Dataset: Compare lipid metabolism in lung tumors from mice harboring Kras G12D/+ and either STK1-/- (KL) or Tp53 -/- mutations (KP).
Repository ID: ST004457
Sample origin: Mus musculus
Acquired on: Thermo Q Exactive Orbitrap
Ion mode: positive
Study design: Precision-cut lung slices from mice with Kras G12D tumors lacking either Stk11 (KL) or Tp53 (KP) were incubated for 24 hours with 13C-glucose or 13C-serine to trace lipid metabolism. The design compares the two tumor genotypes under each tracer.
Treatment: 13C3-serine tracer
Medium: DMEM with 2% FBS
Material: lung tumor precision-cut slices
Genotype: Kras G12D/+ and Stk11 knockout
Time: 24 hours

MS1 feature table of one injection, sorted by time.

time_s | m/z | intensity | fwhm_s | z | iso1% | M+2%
743 | 1626.147 | 3.3e6 | 4 | 1 | 87 | 99
743 | 1604.200 | 2.8e6 | 6 | 1 | 90 | 83
743 | 1580.196 | 2.7e6 | 12 | 1 | 98 | -
743 | 800.559 | 1.9e6 | 5 | 1 | 68 | -
743 | 704.559 | 1.8e6 | 3 | 1 | 52 | -
743 | 804.591 | 1.7e6 | 5 | 1 | 67 | -
743 | 828.611 | 1.7e6 | 5 | 1 | 57 | -
743 | 1497.106 | 1.3e6 | 4 | - | - | -
743 | 788.676 | 1.2e6 | 6 | - | - | -
743 | 1613.224 | 1.2e6 | 2 | 1 | 80 | -
743 | 956.807 | 8.2e5 | 3 | - | - | -
744 | 762.544 | 7.5e6 | 6 | 1 | 44 | 13
744 | 832.583 | 4.4e6 | 6 | - | - | -
744 | 1536.134 | 4.3e6 | 10 | 1 | 96 | 74
744 | 1562.149 | 3.6e6 | 6 | 1 | 85 | 34
744 | 1584.097 | 3.6e6 | 3 | 1 | 122 | 98
744 | 782.606 | 3.0e6 | 4 | 1 | 41 | -
744 | 690.543 | 2.0e6 | 12 | 1 | 53 | -
744 | 1541.134 | 1.5e6 | 6 | - | - | -
744 | 797.635 | 1.4e6 | 9 | - | - | -
744 | 1593.167 | 1.4e6 | 6 | - | - | -
744 | 910.632 | 1.3e6 | 5 | - | - | -
744 | 1522.114 | 1.2e6 | 4 | - | - | -
744 | 1602.146 | 9.1e6 | 4 | 1 | 108 | 61
744 | 1518.088 | 4.0e6 | 7 | 1 | 81 | 64
744 | 651.505 | 1.2e6 | 4 | - | - | -
744 | 844.621 | 1.1e6 | 3 | - | - | -
744 | 777.620 | 9.9e5 | 5 | - | - | -
744 | 1585.196 | 9.1e5 | 3 | - | - | -
745 | 1558.177 | 6.2e6 | 4 | 1 | 103 | 45
745 | 1549.187 | 2.7e6 | 7 | - | - | -
745 | 780.590 | 2.7e6 | 6 | 1 | 55 | -
745 | 791.561 | 1.1e6 | 6 | - | - | -
745 | 772.612 | 3.1e6 | 12 | - | - | -
746 | 1560.097 | 7.4e6 | 4 | 1 | 88 | 50
746 | 1534.179 | 5.0e6 | 4 | 1 | 87 | 41
746 | 833.587 | 2.9e6 | 5 | - | - | -
746 | 1492.074 | 2.7e6 | 7 | 1 | 94 | -
746 | 1516.130 | 2.4e6 | 8 | - | - | -
746 | 589.483 | 2.3e6 | 6 | 1 | 61 | -
746 | 1442.096 | 2.2e6 | 6 | 1 | 80 | -
746 | 1311.852 | 1.9e6 | 5 | 1 | 69 | -
746 | 1540.163 | 9.1e5 | 4 | - | - | -
746 | 1466.151 | 6.5e6 | 7 | 1 | 99 | -
746 | 1552.170 | 5.8e6 | 5 | 1 | 85 | -
746 | 1502.113 | 5.1e6 | 7 | 1 | 105 | -
746 | 860.616 | 3.4e6 | 7 | 1 | 59 | -
746 | 1450.121 | 2.0e6 | 6 | 1 | 61 | -
747 | 606.509 | 7.3e6 | 6 | 1 | 39 | -
747 | 1444.113 | 2.7e6 | 11 | - | - | -
747 | 1488.173 | 2.2e6 | 5 | 1 | 85 | -
747 | 1513.182 | 9.3e5 | 16 | - | - | -
747 | 732.694 | 9.0e5 | 9 | - | - | -
747 | 627.535 | 6.6e6 | 8 | 1 | 59 | -
747 | 790.536 | 4.0e6 | 9 | 1 | 55 | -
747 | 1494.088 | 3.1e6 | 7 | 1 | 92 | -
748 | 1557.155 | 3.6e6 | 4 | - | - | -
748 | 818.569 | 1.4e6 | 7 | - | - | -
748 | 1425.111 | 9.7e5 | 7 | - | - | -
748 | 1524.134 | 8.9e5 | 4 | - | - | -
748 | 1462.121 | 8.4e6 | 5 | 1 | 88 | 79
748 | 1512.097 | 7.7e6 | 5 | 1 | 85 | 60
748 | 1337.867 | 4.5e6 | 13 | 1 | 92 | -
748 | 1468.165 | 3.2e6 | 7 | 1 | 70 | -
748 | 1527.220 | 2.3e6 | 5 | - | - | -
748 | 1445.116 | 2.2e6 | 12 | - | - | -
748 | 806.606 | 1.5e6 | 13 | - | - | -
748 | 571.472 | 1.4e6 | 7 | - | - | -
748 | 509.456 | 1.1e6 | 8 | - | - | -
748 | 1491.190 | 9.7e5 | 4 | - | - | -
749 | 738.543 | 9.3e6 | 13 | 1 | 53 | -
749 | 740.558 | 6.0e6 | 12 | 1 | 51 | -
749 | 728.559 | 5.0e6 | 7 | - | - | -
749 | 1444.072 | 4.1e6 | 4 | 1 | 73 | 48
749 | 731.691 | 1.5e6 | 11 | - | - | -
749 | 730.563 | 8.0e5 | 6 | - | - | -
749 | 1394.095 | 3.6e6 | 4 | 1 | 64 | -
749 | 603.535 | 2.8e6 | 7 | 1 | 47 | -
749 | 565.483 | 1.3e6 | 7 | - | - | -
750 | 886.632 | 2.5e6 | 8 | 1 | 43 | -
750 | 639.498 | 1.9e6 | 5 | - | - | -
750 | 1493.173 | 1.2e6 | 6 | - | - | -
750 | 844.585 | 1.1e6 | 6 | 1 | 66 | -
750 | 1410.089 | 9.9e5 | 6 | 1 | 111 | -
750 | 629.540 | 9.1e5 | 6 | - | - | -
750 | 1554.189 | 4.7e6 | 6 | 1 | 74 | -
750 | 1529.234 | 1.8e6 | 5 | 1 | 81 | -
750 | 1420.074 | 1.7e6 | 4 | 1 | 96 | -
750 | 704.580 | 8.2e5 | 5 | - | - | -
750 | 537.524 | 7.4e5 | 4 | - | - | -
751 | 1480.166 | 8.5e6 | 20 | 1 | 91 | -
751 | 621.487 | 7.8e5 | 4 | - | - | -
751 | 782.606 | 3.8e6 | 6 | 1 | 45 | -
751 | 1446.125 | 2.3e6 | 6 | - | - | -
751 | 1486.161 | 1.4e6 | 3 | - | - | -
751 | 535.508 | 1.3e6 | 5 | - | - | -
751 | 767.606 | 1.0e6 | 8 | - | - | -
751 | 1426.120 | 1.0e6 | 10 | - | - | -
751 | 1492.164 | 9.7e5 | 6 | - | - | -
751 | 862.785 | 8.6e5 | 8 | - | - | -
751 | 870.621 | 8.0e5 | 8 | - | - | -
752 | 1556.199 | 8.4e6 | 5 | 1 | 77 | -
752 | 657.529 | 5.9e6 | 6 | 1 | 29 | -
752 | 746.595 | 2.8e6 | 2 | - | - | -
752 | 640.502 | 1.3e6 | 5 | - | - | -
752 | 714.545 | 1.3e6 | 9 | - | - | -
752 | 771.637 | 1.2e6 | 5 | - | - | -
752 | 1396.110 | 4.3e6 | 6 | 1 | 86 | 54
752 | 537.535 | 1.4e6 | 8 | - | - | -
752 | 1528.129 | 1.1e6 | 4 | 1 | 84 | -
752 | 1412.101 | 7.4e5 | 7 | - | - | -
753 | 829.679 | 5.7e6 | 6 | 1 | 55 | 24
753 | 1533.200 | 4.2e6 | 13 | - | - | -
753 | 1499.214 | 4.1e6 | 5 | 1 | 91 | 46
753 | 719.545 | 3.6e6 | 9 | - | - | -
753 | 1494.185 | 3.3e6 | 5 | 1 | 81 | 41
753 | 1513.141 | 2.9e6 | 10 | - | - | -
753 | 1503.158 | 1.3e6 | 8 | - | - | -
753 | 698.510 | 1.2e6 | 6 | - | - | -
753 | 1399.128 | 1.2e6 | 5 | - | - | -
753 | 717.527 | 9.0e5 | 9 | - | - | -
753 | 826.676 | 7.9e5 | 5 | - | - | -
753 | 895.758 | 7.4e5 | 8 | - | - | -
754 | 764.559 | 3.0e6 | 10 | 1 | 52 | -
754 | 1462.161 | 2.6e6 | 7 | 1 | 96 | -
754 | 813.770 | 1.8e6 | 10 | - | - | -
754 | 758.605 | 1.2e6 | 7 | - | - | -
754 | 674.512 | 1.0e6 | 12 | - | - | -
754 | 653.551 | 9.3e5 | 5 | - | - | -
754 | 1464.174 | 8.3e6 | 7 | 1 | 86 | -
754 | 796.619 | 5.3e6 | 3 | - | - | -
754 | 615.498 | 5.0e6 | 7 | - | - | -
754 | 778.625 | 2.8e6 | 5 | - | - | -
754 | 803.577 | 1.4e6 | 5 | - | - | -
754 | 822.627 | 1.3e6 | 5 | - | - | -
754 | 844.605 | 1.1e6 | 16 | - | - | -
754 | 1512.177 | 9.8e5 | 8 | - | - | -
754 | 717.563 | 9.6e5 | 9 | - | - | -
754 | 1427.124 | 7.6e5 | 4 | - | - | -
755 | 970.719 | 3.3e6 | 5 | 1 | 66 | -
755 | 1470.086 | 3.1e6 | 6 | 1 | 91 | 47
755 | 791.578 | 1.3e6 | 10 | - | - | -
755 | 1502.155 | 1.3e6 | 4 | - | - | -
755 | 1429.083 | 1.3e6 | 8 | - | - | -
755 | 742.539 | 1.2e6 | 7 | - | - | -
755 | 551.503 | 1.2e6 | 35 | - | - | -
755 | 1378.064 | 1.1e6 | 7 | 1 | 87 | -
755 | 1488.176 | 1.1e6 | 3 | 1 | 82 | -
755 | 851.657 | 7.9e5 | 4 | - | - | -
755 | 1422.126 | 7.7e6 | 4 | 1 | 79 | 35
755 | 764.676 | 4.0e6 | 10 | 1 | 62 | -
755 | 1420.111 | 2.8e6 | 6 | 1 | 82 | -
755 | 1447.131 | 1.9e6 | 11 | - | - | -
755 | 974.818 | 1.4e6 | 15 | - | - | -
755 | 684.203 | 1.2e6 | 5 | - | - | -
755 | 757.555 | 1.1e6 | 13 | - | - | -
755 | 1447.090 | 1.1e6 | 10 | 1 | 70 | -
755 | 788.662 | 9.1e5 | 4 | - | - | -
756 | 1404.079 | 6.1e6 | 5 | 1 | 101 | -
756 | 561.524 | 3.9e6 | 5 | 1 | 51 | -
756 | 597.488 | 3.4e6 | 5 | 1 | 50 | -
756 | 616.502 | 2.4e6 | 5 | - | - | -
756 | 1514.194 | 2.1e6 | 8 | 1 | 141 | -
756 | 1497.106 | 1.8e6 | 5 | 1 | 54 | -
756 | 1426.064 | 1.6e6 | 4 | 1 | 98 | 104
756 | 948.792 | 1.1e6 | 6 | - | - | -
756 | 1485.108 | 9.8e5 | 10 | - | - | -
756 | 772.696 | 8.7e5 | 8 | - | - | -
756 | 778.575 | 4.0e6 | 6 | - | - | -
756 | 661.612 | 2.5e6 | 6 | 1 | 55 | -
756 | 808.739 | 2.0e6 | 13 | 1 | 78 | -
756 | 893.833 | 2.0e6 | 11 | 1 | 55 | -
756 | 1490.189 | 1.7e6 | 6 | 1 | 125 | -
756 | 731.605 | 8.9e5 | 6 | - | - | -
757 | 1472.142 | 4.0e6 | 6 | 1 | 84 | 52
757 | 535.472 | 3.0e6 | 6 | - | - | -
757 | 1436.104 | 2.6e6 | 6 | 1 | 86 | 49
757 | 634.531 | 1.9e6 | 6 | - | - | -
757 | 1191.810 | 1.5e6 | 3 | 1 | 67 | -
757 | 894.754 | 1.4e6 | 10 | - | - | -
757 | 925.805 | 1.1e6 | 8 | - | - | -
757 | 1477.141 | 9.6e5 | 6 | - | - | -
757 | 1535.208 | 8.4e5 | 5 | - | - | -
757 | 1466.187 | 9.1e6 | 7 | 1 | 78 | 37
757 | 1454.096 | 9.0e6 | 5 | 1 | 87 | 60
757 | 540.503 | 4.1e6 | 5 | 1 | 47 | -
757 | 1448.141 | 3.4e6 | 5 | 1 | 85 | 74
757 | 689.514 | 2.9e6 | 6 | - | - | -
757 | 570.509 | 2.4e6 | 5 | - | - | -
757 | 1520.105 | 2.1e6 | 6 | 1 | 90 | -
757 | 812.544 | 1.7e6 | 6 | - | - | -
757 | 808.621 | 1.5e6 | 7 | - | - | -
757 | 1313.867 | 1.4e6 | 5 | 1 | 74 | -
757 | 1540.206 | 1.3e6 | 6 | - | - | -
757 | 975.821 | 1.2e6 | 9 | - | - | -
757 | 748.640 | 1.1e6 | 4 | - | - | -
757 | 1430.091 | 1.1e6 | 7 | 1 | 54 | -
757 | 1527.158 | 8.7e5 | 4 | - | - | -
758 | 1504.112 | 3.8e6 | 5 | - | - | -
758 | 906.791 | 2.6e6 | 9 | 1 | 48 | -
758 | 802.575 | 1.6e6 | 7 | - | - | -
758 | 1452.080 | 8.6e5 | 6 | 1 | 116 | -
758 | 1425.141 | 8.5e5 | 6 | - | - | -
758 | 549.488 | 7.8e5 | 7 | - | - | -
758 | 1499.161 | 3.9e6 | 5 | - | - | -
758 | 575.541 | 3.2e6 | 5 | 1 | 43 | -
758 | 1476.079 | 1.4e6 | 9 | 1 | 65 | -
758 | 671.503 | 1.3e6 | 5 | - | - | -
758 | 536.475 | 1.1e6 | 5 | - | - | -
759 | 1492.204 | 6.9e6 | 5 | 1 | 75 | 29
759 | 950.817 | 6.8e6 | 18 | 1 | 73 | 26
759 | 849.764 | 2.5e6 | 14 | - | - | -
759 | 1541.211 | 1.5e6 | 9 | - | - | -
759 | 690.518 | 1.3e6 | 5 | - | - | -
759 | 607.391 | 1.2e6 | 5 | - | - | -
759 | 591.498 | 3.6e6 | 6 | 1 | 50 | -
759 | 1457.112 | 3.0e6 | 6 | 1 | 70 | 34
759 | 756.634 | 2.1e6 | 5 | 1 | 53 | -
759 | 1522.115 | 1.8e6 | 6 | 1 | 72 | 55
759 | 1473.104 | 1.8e6 | 6 | 1 | 67 | -
759 | 990.745 | 1.5e6 | 4 | - | - | -
759 | 1516.203 | 1.5e6 | 10 | 1 | 76 | -
759 | 837.675 | 1.4e6 | 5 | - | - | -
759 | 1500.081 | 8.2e5 | 5 | - | - | -
760 | 862.632 | 9.4e6 | 14 | 1 | 52 | 21
760 | 946.786 | 3.7e6 | 18 | - | - | -
760 | 1342.927 | 3.5e6 | 3 | 1 | 78 | 39
760 | 1478.095 | 3.0e6 | 6 | 1 | 109 | 88
760 | 1542.220 | 2.9e6 | 5 | 1 | 86 | 38
760 | 1500.170 | 2.6e6 | 6 | 1 | 48 | -
760 | 563.540 | 2.4e6 | 6 | 1 | 37 | -
760 | 510.524 | 1.8e6 | 4 | - | - | -
760 | 644.525 | 1.8e6 | 5 | 1 | 45 | -
760 | 1546.121 | 1.7e6 | 4 | 1 | 77 | 65
760 | 1451.162 | 1.6e6 | 4 | - | - | -
760 | 1175.815 | 1.3e6 | 3 | 1 | 52 | -
760 | 1544.107 | 1.3e6 | 6 | - | - | -
760 | 1609.232 | 1.1e6 | 5 | - | - | -
760 | 1563.157 | 9.6e5 | 10 | 1 | 151 | -
760 | 788.543 | 7.5e5 | 9 | - | - | -
760 | 848.616 | 4.2e6 | 6 | 1 | 55 | -
760 | 779.567 | 4.1e6 | 2 | - | - | -
760 | 1528.112 | 2.8e6 | 9 | 1 | 117 | -
760 | 1523.165 | 2.1e6 | 3 | - | - | -
760 | 1108.772 | 1.9e6 | 5 | 1 | 84 | -
760 | 1588.169 | 1.7e6 | 4 | 1 | 120 | -
760 | 1542.962 | 1.7e6 | 6 | - | - | -
760 | 846.637 | 1.7e6 | 6 | - | - | -
760 | 910.822 | 1.0e6 | 10 | 1 | 85 | -
760 | 1325.868 | 9.6e5 | 4 | - | - | -
760 | 913.804 | 8.6e5 | 5 | - | - | -
760 | 851.789 | 7.6e5 | 6 | - | - | -
760 | 781.619 | 7.5e5 | 4 | - | - | -
760 | 874.786 | 7.4e5 | 5 | - | - | -
761 | 835.668 | 5.4e6 | 6 | 1 | 43 | -
761 | 798.541 | 2.4e6 | 5 | 1 | 64 | -
761 | 1339.882 | 1.9e6 | 6 | 1 | 69 | 82
761 | 685.435 | 1.2e6 | 4 | - | - | -
761 | 1606.213 | 8.2e5 | 8 | - | - | -
761 | 1625.229 | 8.1e5 | 7 | - | - | -
761 | 1525.136 | 8.0e5 | 4 | 1 | 84 | -
761 | 1552.111 | 1.6e6 | 4 | 1 | 139 | 82
761 | 687.495 | 1.1e6 | 7 | - | - | -
761 | 635.540 | 1.0e6 | 4 | - | - | -
761 | 924.802 | 1.0e6 | 18 | - | - | -
761 | 1545.107 | 9.0e5 | 7 | - | - | -
761 | 1544.969 | 7.8e5 | 3 | - | - | -
762 | 1558.214 | 6.8e6 | 10 | 1 | 85 | -
762 | 1574.210 | 5.4e6 | 5 | 1 | 83 | 56
762 | 524.540 | 5.2e6 | 5 | 1 | 29 | -
762 | 808.585 | 2.0e6 | 12 | - | - | -
762 | 1544.163 | 9.8e5 | 6 | - | - | -
762 | 1538.152 | 5.9e6 | 5 | 1 | 93 | -
762 | 1464.136 | 2.5e6 | 6 | 1 | 74 | -
762 | 771.984 | 1.3e6 | 5 | 2 | 69 | -
762 | 1521.232 | 1.3e6 | 4 | 1 | 76 | -
763 | 824.616 | 8.7e6 | 8 | - | - | -
763 | 735.608 | 7.9e6 | 10 | 1 | 28 | -
763 | 665.514 | 5.0e6 | 7 | 1 | 50 | -
763 | 1134.788 | 3.4e6 | 5 | 1 | 50 | 31
763 | 1466.148 | 2.8e6 | 4 | 1 | 76 | 41
763 | 1533.164 | 2.1e6 | 2 | - | - | -
763 | 647.503 | 1.9e6 | 8 | 1 | 51 | -
763 | 889.651 | 1.2e6 | 8 | - | - | -
763 | 1580.201 | 1.1e6 | 8 | 1 | 99 | -
763 | 797.719 | 9.1e5 | 3 | - | - | -
763 | 1582.217 | 2.4e6 | 5 | - | - | -
763 | 1573.197 | 2.2e6 | 7 | - | - | -
763 | 1511.210 | 1.7e6 | 5 | - | - | -
763 | 802.622 | 1.3e6 | 14 | - | - | -
763 | 1577.220 | 8.5e5 | 3 | - | - | -
764 | 1496.163 | 8.6e6 | 7 | 1 | 77 | 49
764 | 1482.183 | 8.0e6 | 6 | 1 | 78 | 42
764 | 1557.205 | 4.2e6 | 6 | - | - | -
764 | 1548.250 | 2.3e6 | 6 | - | - | -
764 | 1518.173 | 2.0e6 | 9 | - | - | -
764 | 1549.196 | 2.0e6 | 14 | - | - | -
764 | 1545.165 | 1.4e6 | 5 | - | - | -
764 | 741.527 | 1.2e6 | 3 | - | - | -
765 | 1540.165 | 5.2e6 | 10 | - | - | -
765 | 825.620 | 4.4e6 | 6 | 1 | 28 | -
765 | 1599.213 | 1.1e6 | 10 | - | - | -
765 | 1539.213 | 1.0e6 | 10 | - | - | -
765 | 1587.213 | 7.8e5 | 4 | - | - | -
765 | 800.616 | 8.9e6 | 12 | - | - | -
765 | 774.541 | 5.0e6 | 7 | 1 | 50 | -
765 | 1530.122 | 3.1e6 | 9 | 1 | 86 | -
765 | 1583.220 | 2.6e6 | 5 | - | - | -
765 | 822.658 | 2.1e6 | 5 | 1 | 62 | -
765 | 1562.213 | 9.0e5 | 4 | - | - | -
765 | 1477.084 | 8.2e5 | 3 | - | - | -
766 | 1504.111 | 6.2e6 | 5 | 1 | 88 | 70
766 | 611.540 | 2.5e6 | 6 | 1 | 32 | -
766 | 800.557 | 2.4e6 | 8 | 1 | 57 | -
766 | 1547.247 | 2.1e6 | 7 | - | - | -
766 | 687.629 | 1.7e6 | 6 | - | - | -
766 | 1549.253 | 1.2e6 | 7 | - | - | -
766 | 789.665 | 9.4e5 | 5 | - | - | -
766 | 876.669 | 9.3e5 | 3 | - | - | -
766 | 716.595 | 8.6e5 | 8 | - | - | -
766 | 802.574 | 4.3e6 | 5 | 1 | 47 | -
766 | 1534.216 | 1.7e6 | 8 | 1 | 95 | -
766 | 1520.162 | 1.2e6 | 12 | - | - | -
766 | 1590.180 | 1.2e6 | 10 | 1 | 92 | -
766 | 1538.205 | 1.2e6 | 10 | - | - | -
766 | 1492.163 | 1.2e6 | 6 | - | - | -
766 | 579.535 | 9.8e5 | 8 | - | - | -
766 | 973.738 | 9.1e5 | 4 | - | - | -
766 | 1536.136 | 8.8e5 | 10 | - | - | -
766 | 1495.191 | 7.9e5 | 5 | - | - | -
766 | 924.783 | 7.7e5 | 4 | - | - | -
767 | 801.619 | 4.6e6 | 8 | - | - | -
767 | 620.525 | 2.0e6 | 6 | 1 | 42 | -
767 | 597.528 | 1.2e6 | 5 | - | - | -
767 | 1469.135 | 1.0e6 | 8 | - | - | -
767 | 704.578 | 9.0e5 | 9 | - | - | -
767 | 572.488 | 8.0e5 | 6 | - | - | -
767 | 641.514 | 9.3e6 | 5 | 1 | 39 | 11
767 | 581.599 | 8.4e6 | 5 | - | - | -
767 | 555.477 | 4.8e6 | 6 | 1 | 33 | -
767 | 623.503 | 4.5e6 | 5 | 1 | 43 | -
767 | 1600.226 | 4.0e6 | 7 | 1 | 94 | 56
767 | 820.585 | 3.2e6 | 6 | 1 | 65 | -
767 | 583.529 | 3.2e6 | 4 | 1 | 37 | -
767 | 1532.136 | 2.0e6 | 5 | 1 | 68 | -
767 | 663.495 | 1.9e6 | 4 | 1 | 50 | -
767 | 791.613 | 1.3e6 | 5 | - | - | -
767 | 1482.128 | 1.1e6 | 8 | - | - | -
767 | 851.709 | 1.0e6 | 4 | - | - | -
767 | 1000.833 | 9.6e5 | 5 | - | - | -
767 | 972.735 | 8.8e5 | 7 | - | - | -
767 | 840.574 | 7.6e5 | 4 | - | - | -
768 | 599.610 | 7.2e6 | 5 | 1 | 45 | -
768 | 1103.940 | 2.3e6 | 3 | 1 | 76 | 30
768 | 579.438 | 2.2e6 | 3 | - | - | -
768 | 561.488 | 2.0e6 | 4 | 1 | 47 | -
768 | 925.725 | 1.4e6 | 6 | 1 | 82 | -
768 | 601.540 | 9.2e5 | 5 | - | - | -
768 | 954.848 | 8.6e5 | 7 | - | - | -
768 | 741.526 | 8.2e5 | 4 | - | - | -
768 | 780.587 | 7.3e6 | 5 | - | - | -
768 | 1541.171 | 4.4e6 | 9 | - | - | -
768 | 882.754 | 3.0e6 | 13 | 1 | 53 | -
768 | 799.630 | 2.8e6 | 4 | - | - | -
768 | 782.650 | 1.2e6 | 6 | 1 | 47 | -
768 | 948.793 | 7.7e5 | 10 | - | - | -
769 | 596.525 | 3.1e6 | 5 | - | - | -
769 | 582.603 | 3.1e6 | 5 | 1 | 22 | -
769 | 618.566 | 2.0e6 | 5 | 1 | 63 | -
769 | 850.631 | 1.6e6 | 12 | - | - | -
769 | 846.637 | 1.5e6 | 6 | 1 | 53 | -
769 | 639.496 | 1.4e6 | 3 | 1 | 39 | -
769 | 764.522 | 9.7e5 | 25 | - | - | -
769 | 930.840 | 8.7e5 | 9 | - | - | -
769 | 617.514 | 6.8e6 | 5 | 1 | 56 | -
769 | 792.629 | 2.3e6 | 7 | - | - | -
769 | 1498.121 | 1.9e6 | 6 | 1 | 107 | -
769 | 807.635 | 1.9e6 | 4 | 1 | 61 | -
769 | 898.689 | 1.0e6 | 3 | - | - | -
769 | 1540.223 | 9.0e5 | 6 | - | - | -
769 | 580.593 | 7.6e5 | 4 | - | - | -
770 | 774.627 | 4.0e6 | 10 | 1 | 21 | -
770 | 1542.180 | 3.8e6 | 9 | 1 | 81 | 55
770 | 1508.159 | 1.7e6 | 3 | 1 | 85 | -
770 | 708.557 | 5.5e6 | 9 | 1 | 50 | 22
770 | 1566.184 | 1.8e6 | 6 | 1 | 84 | 61
770 | 826.572 | 9.0e5 | 7 | - | - | -
771 | 730.575 | 7.1e6 | 7 | 1 | 54 | -
771 | 1534.177 | 6.7e6 | 4 | 1 | 89 | 41
771 | 605.550 | 5.4e6 | 6 | 1 | 35 | -
771 | 1584.233 | 3.5e6 | 6 | 1 | 86 | 40
771 | 1492.131 | 2.9e6 | 4 | 1 | 106 | 88
771 | 1561.236 | 2.0e6 | 6 | 1 | 43 | -
771 | 1524.135 | 1.2e6 | 5 | 1 | 110 | 85
771 | 851.635 | 9.5e5 | 5 | - | - | -
771 | 1626.241 | 5.2e6 | 5 | 1 | 105 | 77
771 | 1522.177 | 4.2e6 | 12 | 1 | 94 | -
771 | 613.555 | 1.2e6 | 5 | - | - | -
771 | 619.520 | 7.8e5 | 4 | - | - | -
772 | 808.667 | 6.9e6 | 7 | 1 | 51 | 35
